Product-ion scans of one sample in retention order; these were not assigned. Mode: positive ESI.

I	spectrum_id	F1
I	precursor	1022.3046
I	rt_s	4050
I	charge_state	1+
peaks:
390.140	0.242
525.890	0.122
741.837	0.141
818.044	0.109
839.773	0.287
891.886	0.133
892.981	0.104
960.961	0.191
963.860	1.000
965.028	0.411
966.480	0.146
1005.110	0.658
1006.058	0.710
1007.225	0.119

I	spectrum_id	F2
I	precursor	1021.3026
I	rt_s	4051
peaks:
331.061	0.126
389.130	0.124
390.153	0.323
496.767	0.358
497.737	0.421
524.743	0.280
525.652	0.671
838.819	0.198
839.676	0.080
960.714	0.186
961.656	0.558
962.715	1.000
1003.054	0.280
1004.034	0.152

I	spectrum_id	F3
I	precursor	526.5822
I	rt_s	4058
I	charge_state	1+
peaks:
507.764	1.000
508.751	0.070

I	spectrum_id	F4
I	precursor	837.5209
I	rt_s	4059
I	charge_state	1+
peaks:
146.982	0.113
184.073	0.076
614.622	0.026
632.634	0.025
653.598	0.030
654.615	1.000
778.607	0.359

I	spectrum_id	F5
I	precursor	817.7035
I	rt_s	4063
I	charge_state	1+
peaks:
184.030	1.000
185.003	0.230
186.006	0.074
758.671	0.023
799.841	0.197

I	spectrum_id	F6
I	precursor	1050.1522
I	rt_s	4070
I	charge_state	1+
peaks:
268.300	0.025
296.331	0.025
297.335	0.021
524.576	0.493
525.580	1.000
526.583	0.505

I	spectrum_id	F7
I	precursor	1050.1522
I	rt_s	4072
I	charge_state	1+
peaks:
524.727	0.546
525.708	1.000
526.681	0.541

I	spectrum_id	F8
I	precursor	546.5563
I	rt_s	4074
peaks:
121.066	0.007
133.086	0.007
135.081	0.006
140.927	0.005
215.991	0.005
229.080	0.007
237.206	0.006
292.263	0.007
293.269	0.205
294.276	0.042
321.300	0.202
322.307	0.024
531.536	0.030
546.558	1.000

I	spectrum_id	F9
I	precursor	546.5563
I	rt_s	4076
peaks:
237.150	0.051
293.283	0.391
294.240	1.000
295.247	0.135
309.207	0.043
321.309	0.363
322.366	0.991
323.325	0.083
486.300	0.088
488.342	0.042
510.899	0.042
528.628	0.476
529.464	0.837
531.642	0.131

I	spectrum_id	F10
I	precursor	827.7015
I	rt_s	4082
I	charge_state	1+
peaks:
184.020	1.000
184.969	0.039
575.623	0.022
767.781	0.037
768.747	0.035
809.858	0.261

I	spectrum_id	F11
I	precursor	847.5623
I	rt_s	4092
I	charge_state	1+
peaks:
104.107	0.115
146.982	0.114
184.073	1.000
264.269	0.155
369.980	0.099
492.301	0.139
492.804	0.115
521.837	0.249
522.339	0.217
522.838	0.169
614.622	0.224
632.631	0.099
639.383	0.104
788.565	0.146

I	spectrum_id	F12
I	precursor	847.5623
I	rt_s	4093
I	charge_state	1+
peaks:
491.710	0.208
522.198	0.201
523.078	0.140
531.220	0.274
532.151	0.347
632.813	0.306
633.756	0.197
662.780	0.270
788.739	0.854
817.927	0.278
818.808	0.118
829.945	0.149
838.545	1.000
839.316	0.458

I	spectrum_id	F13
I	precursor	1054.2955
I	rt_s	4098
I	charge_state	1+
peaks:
149.045	1.000
221.085	0.843
225.043	0.754
239.095	0.345
267.000	0.243
281.051	0.913
282.052	0.283
285.010	0.661
299.062	0.778
300.062	0.268
341.017	0.462
344.977	0.251
355.070	0.384
359.029	0.477

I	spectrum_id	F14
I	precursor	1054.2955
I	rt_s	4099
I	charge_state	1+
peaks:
149.045	0.579
221.084	0.774
225.043	0.505
239.095	0.328
266.999	0.122
281.051	0.708
285.010	0.381
299.062	0.641
341.018	0.511
344.976	0.163
355.070	1.000
359.029	0.516
400.984	0.167
415.037	0.346

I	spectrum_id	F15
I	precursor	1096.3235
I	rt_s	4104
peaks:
493.478	0.121
869.894	0.119
912.903	0.159
956.000	0.124
1034.217	0.186
1037.071	0.307
1038.167	0.182
1052.070	0.127
1053.974	0.136
1060.009	0.257
1061.386	0.221
1063.825	0.159
1078.166	1.000
1079.033	0.976

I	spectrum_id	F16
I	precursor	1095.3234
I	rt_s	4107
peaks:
388.336	0.099
490.413	0.358
491.426	0.143
640.839	0.103
864.921	0.103
1034.452	0.202
1035.294	0.373
1036.044	0.218
1037.356	0.105
1059.266	0.146
1060.245	0.128
1066.109	0.109
1077.279	1.000
1078.229	0.900

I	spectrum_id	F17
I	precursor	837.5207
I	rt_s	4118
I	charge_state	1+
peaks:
95.085	0.031
109.101	0.024
146.982	0.113
184.073	0.025
340.005	0.080
614.623	0.021
654.616	1.000
778.608	0.424

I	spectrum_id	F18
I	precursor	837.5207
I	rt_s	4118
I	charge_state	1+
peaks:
340.040	0.041
445.547	0.161
463.566	0.236
654.772	0.050
777.823	0.050
778.746	1.000
820.455	0.037

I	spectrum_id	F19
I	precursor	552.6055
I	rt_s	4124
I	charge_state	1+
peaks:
294.350	0.041
295.350	0.072
296.367	0.500
300.335	0.099
496.374	0.098
533.698	0.463
534.713	1.000
535.681	0.448

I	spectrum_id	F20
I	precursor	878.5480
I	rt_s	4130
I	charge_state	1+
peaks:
604.778	0.183
605.674	0.254
639.478	0.417
640.628	0.378
737.800	0.809
796.768	0.339
818.854	0.369
819.788	1.000
835.779	0.388
838.877	0.325
848.789	0.207
859.943	0.184
860.872	0.917
861.915	0.478

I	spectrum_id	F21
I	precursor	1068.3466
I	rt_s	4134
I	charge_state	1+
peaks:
147.065	0.062
149.045	0.487
167.056	0.074
207.033	0.177
209.012	0.061
221.084	1.000
225.043	0.828
239.095	0.381
281.051	0.382
285.010	0.061
295.103	0.155
299.062	0.374
341.017	0.039
355.070	0.122

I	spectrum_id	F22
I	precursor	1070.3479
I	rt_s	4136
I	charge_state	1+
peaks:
149.045	0.498
167.056	0.103
207.032	0.181
221.084	1.000
222.085	0.209
223.080	0.119
225.043	0.796
226.043	0.150
227.039	0.109
239.095	0.365
281.051	0.347
295.103	0.116
299.061	0.333
300.062	0.116

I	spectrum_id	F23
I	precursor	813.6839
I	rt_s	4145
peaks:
184.019	1.000
753.693	0.125
754.753	0.061
795.795	0.229

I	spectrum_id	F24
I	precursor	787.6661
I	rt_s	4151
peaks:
183.983	1.000
184.918	0.040
768.985	0.029
769.791	0.174

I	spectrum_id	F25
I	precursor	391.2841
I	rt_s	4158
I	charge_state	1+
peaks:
71.056	0.109
113.073	0.315
148.971	1.000
166.971	0.230
261.057	0.172
279.147	0.906
373.343	0.043

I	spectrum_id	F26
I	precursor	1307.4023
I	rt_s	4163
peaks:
310.956	0.431
355.118	1.000
356.063	0.690
668.250	0.403
856.865	0.497
978.003	0.567
980.147	0.584
1247.197	0.650
1249.273	0.487
1269.125	0.406
1275.445	0.689
1277.500	0.487
1289.303	0.797
1290.281	0.829

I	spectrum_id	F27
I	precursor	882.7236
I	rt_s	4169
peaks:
535.626	0.100
549.669	0.153
561.586	0.472
563.614	0.637
597.755	0.116
609.595	0.135
611.654	0.215
741.847	0.390
797.874	0.162
822.668	0.217
823.660	0.125
839.877	0.171
864.863	0.163
865.948	1.000

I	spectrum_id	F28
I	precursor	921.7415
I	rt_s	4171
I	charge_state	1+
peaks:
311.253	0.072
552.728	0.839
574.757	0.051
575.626	0.678
576.615	1.000
621.669	0.064
622.644	0.125
649.672	0.078
650.635	0.160
738.679	0.055
862.521	0.062
863.751	0.054
904.077	0.050
904.906	0.548

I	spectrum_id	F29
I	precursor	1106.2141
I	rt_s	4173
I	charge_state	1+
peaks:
296.332	0.060
297.335	0.044
535.602	0.022
552.609	0.592
553.612	1.000
554.615	0.450
555.617	0.048

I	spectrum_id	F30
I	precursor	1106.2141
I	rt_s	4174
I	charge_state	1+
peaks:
552.966	0.840
553.671	1.000
554.522	0.275

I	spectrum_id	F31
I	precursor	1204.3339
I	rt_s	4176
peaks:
281.030	0.537
283.104	0.184
341.087	0.385
342.172	0.158
343.160	0.164
355.103	0.640
356.161	0.219
357.114	0.174
429.116	1.000
430.225	0.523
431.164	0.486
503.142	0.326
504.198	0.331
505.189	0.236

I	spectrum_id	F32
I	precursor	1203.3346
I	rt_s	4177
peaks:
281.058	0.555
299.043	0.122
325.075	0.137
341.079	0.472
342.042	0.155
355.128	0.831
356.220	0.309
359.141	0.123
429.141	1.000
430.136	0.699
503.208	0.507
504.264	0.350
650.924	0.139
1186.352	0.135

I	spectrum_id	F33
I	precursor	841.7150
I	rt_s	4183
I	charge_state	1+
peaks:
183.971	1.000
781.637	0.065
782.726	0.139
783.770	0.095
823.740	0.316

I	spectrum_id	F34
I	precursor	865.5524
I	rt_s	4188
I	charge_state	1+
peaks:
339.988	0.116
473.552	0.680
490.198	0.031
491.532	1.000
552.662	0.022
681.739	0.036
805.728	0.296
806.686	0.147
807.684	0.047
847.208	0.030
848.383	0.119

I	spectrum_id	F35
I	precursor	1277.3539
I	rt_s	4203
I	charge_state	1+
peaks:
281.104	0.386
324.994	0.198
341.022	0.256
342.009	0.161
355.066	1.000
356.084	0.344
357.129	0.259
429.095	0.876
430.082	0.428
431.126	0.382
503.149	0.388
504.178	0.254
505.223	0.256
1261.166	0.191

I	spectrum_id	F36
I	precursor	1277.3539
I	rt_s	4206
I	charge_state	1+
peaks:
281.049	0.259
282.089	0.154
325.007	0.086
341.087	0.411
342.064	0.088
355.034	1.000
356.029	0.399
359.060	0.119
429.163	0.860
430.199	0.466
503.099	0.523
504.161	0.170
1259.194	0.078
1260.388	0.247

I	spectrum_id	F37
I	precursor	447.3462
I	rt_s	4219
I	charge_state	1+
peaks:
85.027	0.198
99.047	0.166
141.038	0.797
148.924	0.056
289.091	1.000
307.168	0.342
429.474	0.024
431.184	0.022

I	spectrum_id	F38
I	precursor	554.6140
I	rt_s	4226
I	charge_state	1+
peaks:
535.772	1.000
536.777	0.036

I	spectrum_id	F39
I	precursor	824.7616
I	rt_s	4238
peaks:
95.085	0.060
184.074	1.000
239.238	0.052
523.469	0.119
524.476	0.283
525.479	0.282
549.488	0.194
550.492	0.693
551.495	0.879
552.508	0.334
553.511	0.369
577.519	0.047
578.522	0.221
579.526	0.336

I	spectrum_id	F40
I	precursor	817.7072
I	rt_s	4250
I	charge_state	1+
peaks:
184.026	1.000
185.004	0.220
186.015	0.065
799.856	0.258

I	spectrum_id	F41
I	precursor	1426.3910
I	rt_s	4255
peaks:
324.950	0.176
326.934	0.189
341.031	0.497
341.963	0.126
343.019	0.124
355.028	0.682
356.111	0.263
357.050	0.158
429.108	1.000
430.088	0.330
431.142	0.224
503.221	0.470
504.345	0.221
505.203	0.243

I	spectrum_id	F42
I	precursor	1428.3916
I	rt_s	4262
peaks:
326.958	0.273
342.240	0.286
343.018	0.230
355.117	0.880
356.062	0.540
429.065	0.452
430.100	0.405
431.042	0.349
504.093	0.272
577.366	0.364
851.504	1.000
854.857	0.219
1096.682	0.288
1410.255	0.683

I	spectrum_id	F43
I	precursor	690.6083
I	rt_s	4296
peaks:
109.101	0.030
126.874	0.025
184.073	0.113
272.706	0.026
284.296	0.053
312.326	0.963
340.358	1.000
364.889	0.024
368.391	0.077
441.030	0.025
472.465	0.030
564.136	0.026
621.651	0.026
644.575	0.026

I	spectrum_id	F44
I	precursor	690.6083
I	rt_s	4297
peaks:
184.057	0.047
284.336	0.044
312.352	1.000
368.427	0.162
369.403	0.206
370.430	0.446
371.395	0.319
549.636	0.057
630.735	0.056
632.719	0.033
655.088	0.031
671.777	0.060
672.705	0.302
673.797	0.422

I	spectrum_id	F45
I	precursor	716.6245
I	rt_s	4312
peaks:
370.433	1.000
371.438	0.582
575.660	0.039
698.275	0.031
699.618	0.391

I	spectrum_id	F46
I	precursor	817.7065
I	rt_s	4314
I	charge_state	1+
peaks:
184.018	1.000
185.008	0.218
186.001	0.063
561.570	0.037
581.733	0.021
799.811	0.247

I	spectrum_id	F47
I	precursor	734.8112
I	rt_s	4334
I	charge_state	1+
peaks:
139.037	0.022
153.070	0.022
155.093	0.024
184.053	0.224
195.113	0.024
197.239	0.026
715.858	0.028
716.817	0.191
717.881	1.000

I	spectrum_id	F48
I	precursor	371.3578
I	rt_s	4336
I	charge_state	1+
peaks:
162.125	0.417
190.159	0.396
204.163	0.382
216.174	0.508
234.234	0.597
243.239	0.418
244.227	1.000
245.227	0.654
258.270	0.577
259.244	0.537
260.252	0.625
274.308	0.449
288.320	0.604
289.313	0.512

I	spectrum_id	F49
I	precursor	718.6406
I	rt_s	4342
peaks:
184.074	0.492
340.357	1.000
577.519	0.067

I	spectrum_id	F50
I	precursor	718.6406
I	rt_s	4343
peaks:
184.036	0.070
340.398	1.000
369.374	0.383
370.394	0.816
371.403	0.475
577.637	0.186
700.196	0.024
700.922	0.097
701.832	0.251

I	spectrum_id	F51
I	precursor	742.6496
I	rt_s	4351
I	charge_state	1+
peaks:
95.085	0.159
105.848	0.163
111.127	0.140
184.073	0.825
224.150	0.167
323.204	0.156
468.848	0.160
520.015	0.156
601.511	0.239
610.678	0.563
611.679	1.000
657.027	0.173
683.504	0.175
692.388	0.164

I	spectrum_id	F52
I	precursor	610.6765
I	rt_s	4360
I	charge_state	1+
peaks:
296.332	0.717
297.335	0.770
298.339	0.109
300.327	0.083
301.330	0.079
352.395	0.563
353.398	0.877
354.401	0.156
356.390	0.066
357.393	0.096
591.666	0.614
592.669	0.227
608.672	0.081
610.678	1.000

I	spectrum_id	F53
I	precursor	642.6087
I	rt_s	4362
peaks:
271.101	0.111
317.199	0.124
383.401	0.199
524.570	0.115
525.616	0.234
566.377	0.145
582.599	0.110
583.522	0.121
584.534	0.241
598.674	0.103
607.607	0.135
624.635	1.000
625.563	0.524
626.354	0.111

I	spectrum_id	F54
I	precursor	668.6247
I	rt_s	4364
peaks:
283.355	0.071
311.284	0.108
369.407	0.393
370.376	1.000
371.437	0.762
383.415	0.029
521.749	0.044
572.619	0.031
593.438	0.047
610.663	0.133
611.380	0.030
650.623	0.251
651.534	0.156
652.589	0.039

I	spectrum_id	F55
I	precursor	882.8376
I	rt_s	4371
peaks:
552.685	0.048
553.614	0.066
579.678	0.292
580.689	0.951
581.669	1.000
607.704	0.103
608.710	0.285
609.728	0.459
636.679	0.027
637.781	0.023
865.157	0.052

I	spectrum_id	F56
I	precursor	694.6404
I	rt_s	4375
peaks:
282.247	0.040
327.302	0.104
369.402	0.539
370.365	1.000
371.366	0.620
591.277	0.059
593.577	0.033
606.475	0.035
616.499	0.029
635.576	0.029
658.480	0.037
675.883	0.072
676.726	0.227
677.720	0.602

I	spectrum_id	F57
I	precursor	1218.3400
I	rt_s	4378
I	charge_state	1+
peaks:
296.331	0.029
297.335	0.023
352.394	0.028
353.398	0.026
591.663	0.028
608.671	0.445
609.674	1.000
610.677	0.632
611.680	0.085

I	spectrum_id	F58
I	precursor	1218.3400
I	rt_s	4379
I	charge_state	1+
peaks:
608.851	0.529
609.789	1.000
610.726	0.416

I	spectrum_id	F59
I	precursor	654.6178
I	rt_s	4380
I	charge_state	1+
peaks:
119.109	0.064
140.838	0.057
158.031	0.057
241.852	0.061
654.614	1.000

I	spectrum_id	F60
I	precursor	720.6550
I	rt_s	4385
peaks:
184.037	0.664
351.368	0.102
352.363	0.083
353.308	0.121
369.404	0.539
370.388	1.000
464.689	0.040
579.707	0.057
590.875	0.072
608.755	0.129
674.953	0.038
685.646	0.039
702.688	0.266
703.752	0.545

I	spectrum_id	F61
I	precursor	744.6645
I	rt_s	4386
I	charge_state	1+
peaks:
95.085	0.030
97.102	0.021
184.031	0.024
184.073	1.000
188.137	0.021
219.948	0.023
265.256	0.042
270.284	0.020
375.142	0.081
376.150	0.037
417.853	0.022
473.312	0.022
570.260	0.021
603.532	0.172

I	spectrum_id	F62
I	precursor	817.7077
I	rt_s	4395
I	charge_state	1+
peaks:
184.003	1.000
184.981	0.184
186.024	0.046
757.634	0.023
799.224	0.033
799.865	0.298

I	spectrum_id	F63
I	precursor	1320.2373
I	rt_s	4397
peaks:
575.689	0.073
709.871	0.676
736.963	0.321
1091.396	0.142
1176.740	0.130
1185.392	0.104
1191.965	0.066
1217.459	0.079
1219.059	0.145
1244.648	0.162
1247.982	0.083
1275.983	0.071
1285.229	0.138
1302.485	1.000

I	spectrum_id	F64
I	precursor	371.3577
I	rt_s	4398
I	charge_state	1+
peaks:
147.097	0.314
161.136	0.303
162.128	0.307
204.201	0.376
216.206	0.429
230.233	0.325
243.260	0.407
244.261	1.000
245.259	0.353
258.276	0.574
259.276	0.397
260.295	0.697
274.299	0.534
288.325	0.561

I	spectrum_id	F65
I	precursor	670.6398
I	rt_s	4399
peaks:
216.177	0.068
303.296	0.135
369.411	0.512
371.451	1.000
397.458	0.088
411.486	0.094
452.525	0.088
553.686	0.542
582.321	0.115
607.592	0.081
611.516	0.066
635.112	0.086
652.577	0.668
653.568	0.485

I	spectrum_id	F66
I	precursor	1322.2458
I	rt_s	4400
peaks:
708.826	0.171
739.369	0.118
1067.703	0.121
1068.539	0.157
1108.239	0.143
1146.538	0.125
1201.616	0.109
1262.537	0.135
1275.588	0.119
1277.319	0.183
1285.729	0.233
1286.402	0.165
1303.311	0.197
1304.559	1.000

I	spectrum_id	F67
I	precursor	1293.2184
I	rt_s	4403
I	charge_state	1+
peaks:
924.013	0.208
1039.931	0.455
1041.879	1.000
1043.003	0.636
1058.541	0.324
1098.280	0.213
1110.021	0.280
1113.120	0.220
1233.463	0.299
1257.132	0.240
1259.377	0.226
1264.500	0.331
1275.847	0.236
1276.584	0.321

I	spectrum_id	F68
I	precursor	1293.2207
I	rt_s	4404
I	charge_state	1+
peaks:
601.771	0.122
970.351	0.135
983.876	0.110
1041.959	0.145
1119.084	0.140
1219.522	0.118
1233.588	0.120
1234.442	0.229
1235.552	0.196
1256.112	0.122
1258.381	0.274
1264.130	0.168
1274.291	0.095
1275.553	1.000

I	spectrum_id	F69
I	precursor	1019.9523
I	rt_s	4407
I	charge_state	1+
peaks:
369.390	1.000
649.698	0.193
651.793	0.426
689.718	0.239
697.831	0.101
703.843	0.129
717.859	0.102
723.776	0.090
731.916	0.134
737.828	0.314
743.906	0.117
757.854	0.128
811.859	0.087
1002.165	0.095

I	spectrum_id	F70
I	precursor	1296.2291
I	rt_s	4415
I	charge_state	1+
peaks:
668.708	0.092
1041.875	0.077
1043.128	0.053
1043.830	0.058
1044.888	0.054
1060.182	0.048
1061.726	0.106
1150.107	0.039
1218.429	0.042
1234.272	0.063
1244.541	0.036
1278.601	0.095
1279.906	0.063
1296.213	1.000

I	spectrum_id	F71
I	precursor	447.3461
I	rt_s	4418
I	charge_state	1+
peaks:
83.063	0.021
85.030	0.206
99.033	0.177
141.033	0.846
148.934	0.047
289.086	1.000
307.176	0.343
429.430	0.027
431.200	0.020

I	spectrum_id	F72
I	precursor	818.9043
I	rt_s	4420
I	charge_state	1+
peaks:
296.331	0.073
506.566	0.157
507.569	0.071
534.597	0.133
535.601	0.062
548.613	0.031
562.628	0.379
563.632	0.203
566.623	0.036
590.660	0.152
591.663	0.078
800.896	0.196
801.898	0.169
818.906	1.000

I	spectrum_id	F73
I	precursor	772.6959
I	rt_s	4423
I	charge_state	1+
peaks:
97.101	0.029
109.102	0.026
121.144	0.020
123.117	0.053
137.131	0.026
161.131	0.027
167.933	0.022
184.074	1.000
283.150	0.022
298.329	0.023
369.351	0.155
404.037	0.024
657.095	0.022
719.929	0.023

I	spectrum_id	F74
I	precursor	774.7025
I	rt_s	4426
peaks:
184.029	0.427
273.299	0.023
369.398	0.587
370.400	1.000
371.402	0.521
390.350	0.051
755.906	0.040
756.940	0.124
757.815	0.273

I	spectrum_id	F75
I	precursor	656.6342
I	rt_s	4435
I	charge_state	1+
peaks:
383.358	0.994
411.494	0.296
439.494	1.000
442.367	0.153
495.567	0.395
523.634	0.249
525.719	0.596
541.476	0.152
551.669	0.243
596.500	0.133
614.272	0.137
620.812	0.134
638.697	0.861
639.563	0.540

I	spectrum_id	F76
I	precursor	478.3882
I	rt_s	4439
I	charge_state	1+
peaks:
341.254	0.122
378.370	0.101
418.446	0.298
420.309	0.193
421.273	0.320
422.367	0.093
433.396	0.353
436.460	0.119
442.452	0.375
443.431	0.191
459.780	0.183
460.421	1.000
461.428	0.696
469.664	0.107

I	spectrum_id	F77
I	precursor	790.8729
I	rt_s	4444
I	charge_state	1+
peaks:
125.000	0.027
184.073	1.000
185.077	0.100
186.078	0.040
790.874	0.229

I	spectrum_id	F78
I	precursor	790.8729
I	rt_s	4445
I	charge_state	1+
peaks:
184.013	0.769
184.993	0.054
409.427	0.173
552.668	0.057
592.864	0.333
605.576	0.387
649.745	0.214
650.650	0.084
731.693	0.101
732.682	0.056
748.687	0.061
762.237	0.059
772.855	0.554
773.905	1.000

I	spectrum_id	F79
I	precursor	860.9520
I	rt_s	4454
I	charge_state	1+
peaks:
197.153	0.024
211.202	0.032
239.144	0.026
253.244	0.022
265.289	0.023
267.308	0.022
370.413	0.041
589.832	0.024
719.843	0.053
801.531	0.029
825.461	0.024
841.979	0.036
843.200	0.401
843.981	1.000

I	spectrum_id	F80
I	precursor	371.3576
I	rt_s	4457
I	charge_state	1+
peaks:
109.102	0.012
110.106	0.010
136.120	0.012
147.117	0.011
148.119	0.019
162.136	0.016
202.167	0.011
216.182	0.015
245.215	0.011
258.228	0.011
260.245	0.012
261.246	0.011
353.401	0.011
371.358	1.000

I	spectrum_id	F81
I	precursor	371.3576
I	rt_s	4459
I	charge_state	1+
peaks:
135.031	0.389
136.034	0.479
162.090	0.517
190.143	0.387
204.182	0.435
234.225	0.508
244.213	1.000
245.169	0.615
258.240	0.547
259.227	0.542
260.222	0.566
274.242	0.383
288.248	0.551
289.335	0.467

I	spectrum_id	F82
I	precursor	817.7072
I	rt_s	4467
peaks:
184.000	1.000
184.981	0.173
186.005	0.063
799.777	0.274
801.136	0.029

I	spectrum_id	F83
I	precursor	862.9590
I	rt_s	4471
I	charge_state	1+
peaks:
323.341	0.032
495.400	0.067
563.838	0.110
577.531	0.085
589.618	0.044
591.737	0.048
606.995	0.029
802.992	0.026
803.709	0.084
804.843	0.522
817.212	0.026
844.324	0.167
845.294	0.285
846.030	1.000

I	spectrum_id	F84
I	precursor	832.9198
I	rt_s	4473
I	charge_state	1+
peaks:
154.804	0.048
184.073	1.000
185.078	0.093
185.189	0.047
186.077	0.060
447.957	0.044
464.355	0.074
540.864	0.044
622.469	0.045
642.911	0.058
671.517	0.053
767.948	0.044
807.524	0.047
832.928	0.173

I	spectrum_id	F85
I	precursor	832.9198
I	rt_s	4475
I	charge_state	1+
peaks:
183.967	0.186
355.138	0.097
463.484	0.231
464.474	0.358
547.643	0.093
561.656	0.164
649.626	0.086
691.829	0.159
773.452	0.404
774.689	0.179
797.931	0.072
804.951	0.096
814.881	0.578
815.962	1.000

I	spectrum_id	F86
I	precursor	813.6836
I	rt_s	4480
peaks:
183.991	1.000
753.789	0.027
754.772	0.045
795.244	0.082
795.893	0.322

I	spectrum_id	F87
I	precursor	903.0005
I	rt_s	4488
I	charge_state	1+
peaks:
181.178	0.023
197.202	0.020
603.674	0.172
842.798	0.033
884.910	0.185
886.027	1.000

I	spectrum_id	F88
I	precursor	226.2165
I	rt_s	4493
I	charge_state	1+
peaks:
71.978	0.214
94.115	0.062
100.132	0.153
140.086	0.041
141.141	0.059
152.080	0.102
166.156	0.500
167.092	0.229
169.203	0.088
170.131	0.063
184.151	0.098
193.161	0.073
208.113	1.000
209.096	0.269

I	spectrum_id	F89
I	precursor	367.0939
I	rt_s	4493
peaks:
148.170	0.521
149.133	0.792
161.133	0.509
193.174	0.434
193.205	0.535
211.141	0.489
326.324	0.502
349.309	1.000
349.709	0.539

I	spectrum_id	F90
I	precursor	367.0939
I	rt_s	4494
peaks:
159.159	0.023
255.285	0.050
307.304	0.057
309.050	1.000
331.406	0.056
340.132	0.420
349.418	0.326
350.301	0.047

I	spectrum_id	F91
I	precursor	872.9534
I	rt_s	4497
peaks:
575.636	0.084
599.562	0.064
601.933	0.106
622.673	0.067
637.045	0.240
687.872	0.094
811.816	0.060
813.859	0.122
814.859	0.060
836.368	0.094
837.078	0.069
837.987	0.239
854.936	0.985
855.982	1.000

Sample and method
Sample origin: Homo sapiens
MS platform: LTQ Orbitrap Velos
Treatment: icMERS-CoV infection
Method: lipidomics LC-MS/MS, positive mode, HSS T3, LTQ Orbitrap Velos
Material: primary lung fibroblasts
Time: 36 h
Project: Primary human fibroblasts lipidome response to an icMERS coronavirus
